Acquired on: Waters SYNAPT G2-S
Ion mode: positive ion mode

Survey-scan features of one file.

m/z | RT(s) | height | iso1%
552.625 | 1282 | 3.1e2 | -
637.297 | 1282 | 2.6e2 | -
837.214 | 1283 | 3.9e2 | -
346.126 | 1283 | 3.4e2 | -
346.065 | 1283 | 3.1e2 | -
522.593 | 1284 | 3.4e2 | -
217.103 | 1284 | 2.7e2 | -
539.154 | 1285 | 3.2e2 | -
332.185 | 1285 | 2.2e2 | -
280.091 | 1286 | 3.1e2 | -
614.179 | 1286 | 2.6e2 | -
726.217 | 1286 | 2.5e2 | -
132.100 | 1286 | 2.4e2 | -
803.235 | 1287 | 3.6e2 | -
327.375 | 1287 | 2.9e2 | -
376.095 | 1287 | 2.6e2 | -
423.469 | 1287 | 2.4e2 | -
148.995 | 1288 | 2.6e2 | -
294.069 | 1288 | 2.4e2 | -
139.121 | 1288 | 2.4e2 | -
210.989 | 1289 | 2.5e2 | -
310.196 | 1289 | 2.4e2 | -
261.125 | 1290 | 2.5e2 | -
659.468 | 1290 | 2.3e2 | -
389.390 | 1292 | 5.1e2 | -
802.237 | 1292 | 4.7e2 | -
692.589 | 1292 | 3.4e2 | -
289.066 | 1292 | 3.0e2 | -
154.084 | 1292 | 2.8e2 | -
523.590 | 1292 | 2.6e2 | -
295.123 | 1293 | 4.3e2 | -
331.054 | 1293 | 3.8e2 | -
502.488 | 1293 | 3.1e2 | -
803.223 | 1293 | 2.6e2 | -
688.197 | 1294 | 5.2e2 | -
333.052 | 1294 | 3.3e2 | -
278.101 | 1294 | 2.3e2 | -
689.185 | 1295 | 5.2e2 | -
269.302 | 1295 | 4.9e2 | -
394.432 | 1295 | 4.3e2 | -
782.141 | 1295 | 4.3e2 | -
332.301 | 1295 | 3.3e2 | -
682.570 | 1295 | 3.2e2 | -
284.990 | 1295 | 3.2e2 | -
556.432 | 1295 | 2.5e2 | -
331.050 | 1296 | 2.7e2 | -
165.110 | 1296 | 2.6e2 | -
446.122 | 1296 | 2.2e2 | -
814.585 | 1297 | 3.0e2 | -
253.044 | 1299 | 2.9e2 | -
321.124 | 1299 | 2.5e2 | -
504.097 | 1300 | 2.9e2 | -
375.207 | 1300 | 2.7e2 | -
763.199 | 1301 | 4.2e2 | -
334.132 | 1301 | 3.1e2 | -
615.170 | 1304 | 2.2e2 | -
315.081 | 1305 | 3.5e2 | -
207.029 | 1305 | 3.3e2 | -
838.218 | 1305 | 2.7e2 | -
332.350 | 1305 | 2.7e2 | -
326.957 | 1305 | 2.7e2 | -
631.103 | 1305 | 2.6e2 | -
725.507 | 1305 | 2.4e2 | -
208.093 | 1305 | 2.3e2 | -
361.067 | 1305 | 2.2e2 | -
526.421 | 1306 | 2.4e2 | -
542.556 | 1308 | 4.2e2 | -
637.290 | 1308 | 4.0e2 | -
194.076 | 1308 | 3.9e2 | -
403.100 | 1308 | 3.2e2 | -
360.081 | 1308 | 3.0e2 | -
360.331 | 1308 | 2.8e2 | -
155.068 | 1308 | 2.6e2 | -
354.280 | 1308 | 2.4e2 | -
280.113 | 1308 | 2.3e2 | -
373.178 | 1308 | 2.2e2 | -
352.120 | 1309 | 5.2e2 | -
305.039 | 1309 | 3.1e2 | -
522.593 | 1309 | 2.7e2 | -
663.440 | 1309 | 2.5e2 | -
615.390 | 1309 | 2.2e2 | -
331.055 | 1310 | 5.3e2 | -
335.335 | 1310 | 4.3e2 | -
312.357 | 1310 | 3.4e2 | -
326.960 | 1310 | 2.5e2 | -
440.170 | 1310 | 2.4e2 | -
531.524 | 1310 | 2.3e2 | -
445.284 | 1310 | 2.3e2 | -
282.087 | 1311 | 4.0e2 | -
294.167 | 1311 | 3.7e2 | -
474.458 | 1311 | 3.6e2 | -
708.117 | 1311 | 3.5e2 | -
336.147 | 1311 | 3.2e2 | -
288.080 | 1311 | 2.7e2 | -
403.405 | 1312 | 3.0e2 | -
393.239 | 1312 | 2.7e2 | -
287.086 | 1313 | 2.5e2 | -
533.333 | 1313 | 2.3e2 | -
386.117 | 1314 | 4.3e2 | -
130.157 | 1314 | 4.1e2 | -
667.578 | 1314 | 2.6e2 | -
681.485 | 1314 | 2.4e2 | -
614.168 | 1315 | 5.1e2 | -
703.527 | 1315 | 4.0e2 | -
418.231 | 1315 | 3.1e2 | -
725.214 | 1315 | 2.9e2 | -
258.271 | 1315 | 2.8e2 | -
792.657 | 1315 | 2.6e2 | -
416.027 | 1315 | 2.6e2 | -
242.279 | 1315 | 2.4e2 | -
321.126 | 1315 | 2.3e2 | -
346.341 | 1316 | 4.5e2 | -
473.125 | 1316 | 3.4e2 | -
389.087 | 1316 | 3.0e2 | -
180.098 | 1316 | 2.8e2 | -
429.232 | 1316 | 2.7e2 | -
512.405 | 1316 | 2.5e2 | -
424.195 | 1316 | 2.4e2 | -
149.023 | 1317 | 5.2e2 | -
359.117 | 1317 | 4.9e2 | -
282.045 | 1317 | 4.4e2 | -
357.061 | 1317 | 3.7e2 | -
632.099 | 1317 | 2.9e2 | -
446.130 | 1317 | 2.6e2 | -
284.992 | 1317 | 2.6e2 | -
710.194 | 1317 | 2.3e2 | -
782.134 | 1318 | 5.2e2 | -
269.016 | 1318 | 5.0e2 | -
614.172 | 1318 | 4.0e2 | -
659.470 | 1318 | 2.3e2 | -
781.142 | 1319 | 5.1e2 | -
334.131 | 1319 | 3.7e2 | -
429.081 | 1320 | 5.2e2 | -
157.972 | 1320 | 4.9e2 | -
275.101 | 1320 | 3.6e2 | -
266.994 | 1320 | 2.7e2 | -
342.011 | 1320 | 2.3e2 | -
489.311 | 1321 | 3.2e2 | -
505.095 | 1321 | 2.6e2 | -
360.379 | 1321 | 2.3e2 | -
253.044 | 1322 | 3.9e2 | -
247.036 | 1322 | 3.5e2 | -
374.371 | 1322 | 3.1e2 | -
539.154 | 1322 | 2.6e2 | -
689.193 | 1324 | 4.4e2 | -
346.065 | 1324 | 4.1e2 | -
209.169 | 1324 | 4.1e2 | -
306.303 | 1324 | 3.4e2 | -
692.590 | 1324 | 3.0e2 | -
637.294 | 1324 | 2.7e2 | 50
707.127 | 1325 | 3.1e2 | -
139.986 | 1325 | 2.6e2 | -
373.113 | 1325 | 2.5e2 | -
332.301 | 1326 | 2.5e2 | -
408.354 | 1327 | 3.6e2 | -
403.402 | 1327 | 3.5e2 | -
165.110 | 1327 | 3.2e2 | -
242.278 | 1327 | 3.0e2 | -
446.126 | 1327 | 2.6e2 | -
199.176 | 1327 | 2.5e2 | -
523.586 | 1328 | 2.5e2 | -
539.149 | 1328 | 2.4e2 | -
666.566 | 1330 | 5.3e2 | -
689.184 | 1330 | 4.2e2 | -
253.224 | 1330 | 3.0e2 | -
332.351 | 1330 | 2.9e2 | -
332.294 | 1330 | 2.7e2 | -
221.081 | 1330 | 2.6e2 | -
710.194 | 1330 | 2.4e2 | -
418.232 | 1331 | 2.8e2 | -
570.591 | 1332 | 4.5e2 | -
209.007 | 1332 | 2.7e2 | -
504.098 | 1332 | 2.5e2 | -
552.624 | 1333 | 3.7e2 | -
409.174 | 1333 | 2.9e2 | -
310.162 | 1334 | 3.0e2 | -
577.362 | 1334 | 2.7e2 | -
531.523 | 1336 | 3.2e2 | -
703.518 | 1336 | 3.0e2 | -
346.303 | 1336 | 2.5e2 | -
814.590 | 1337 | 2.9e2 | -
637.293 | 1337 | 2.8e2 | -
407.181 | 1337 | 2.6e2 | -
242.281 | 1337 | 2.3e2 | -
212.233 | 1338 | 4.9e2 | -
691.578 | 1338 | 4.7e2 | -
489.047 | 1338 | 2.3e2 | -
803.227 | 1338 | 2.3e2 | -
472.441 | 1340 | 4.7e2 | -
332.302 | 1340 | 3.4e2 | -
637.454 | 1340 | 3.1e2 | -
663.442 | 1340 | 2.6e2 | -
332.826 | 1340 | 2.3e2 | -
429.080 | 1341 | 4.3e2 | -
342.012 | 1341 | 2.9e2 | -
374.372 | 1341 | 2.6e2 | -
523.594 | 1341 | 2.3e2 | -
159.968 | 1341 | 2.2e2 | -
284.990 | 1342 | 2.5e2 | -
365.152 | 1342 | 2.3e2 | -
